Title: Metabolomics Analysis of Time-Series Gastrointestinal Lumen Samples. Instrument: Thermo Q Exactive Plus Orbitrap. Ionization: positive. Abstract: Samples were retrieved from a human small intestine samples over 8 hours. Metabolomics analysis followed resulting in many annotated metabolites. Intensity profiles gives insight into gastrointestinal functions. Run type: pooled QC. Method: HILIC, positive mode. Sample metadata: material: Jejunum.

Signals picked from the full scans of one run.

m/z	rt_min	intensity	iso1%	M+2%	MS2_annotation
158.027	3.29	6.6e6	-	-
88.076	3.29	3.1e6	-	-
150.143	3.33	4.1e7	8	-
146.118	3.33	6.6e6	8	-
88.076	3.36	3.0e6	-	-
122.097	3.37	2.1e7	9	-	C8H12N+
403.362	3.45	2.8e6	25	-
83.061	3.46	6.4e6	-	-
118.065	3.48	2.7e6	-	-
88.076	3.52	3.0e6	-	-
88.076	3.61	2.9e6	-	-
152.071	3.65	5.0e6	9	-
88.076	3.65	3.0e6	-	-
88.076	3.68	2.9e6	-	-
375.331	3.68	2.5e6	27	3
83.061	3.69	5.1e6	-	-
88.076	3.74	3.1e6	-	-
83.061	3.77	4.7e6	-	-
102.128	3.78	6.6e6	7	-	C6H16N+
150.092	3.78	3.1e6	-	-	C9H12NO+
88.076	3.84	3.1e6	-	-
88.076	3.87	3.2e6	-	-
88.076	3.88	3.1e6	-	-
122.097	3.90	8.6e6	9	-	C8H12N+
448.307	3.92	2.1e7	-	-	C26H42NO5+
493.365	3.92	7.1e6	30	-
83.061	3.93	5.0e6	-	-
449.310	3.95	6.1e6	18	-
88.076	4.01	3.1e6	-	-
118.065	4.01	2.8e6	-	-
122.097	4.04	8.6e6	-	-	C8H12N+
83.061	4.10	5.2e6	-	-
122.097	4.12	8.5e6	-	-	C8H12N+
118.066	4.15	2.6e6	-	-
108.081	4.16	2.7e6	-	-	C7H10N+
118.065	4.17	2.8e6	-	-
88.076	4.17	3.1e6	-	-
83.061	4.19	5.2e6	-	-
108.081	4.20	5.0e6	7	-	C7H10N+
83.061	4.26	5.2e6	-	-
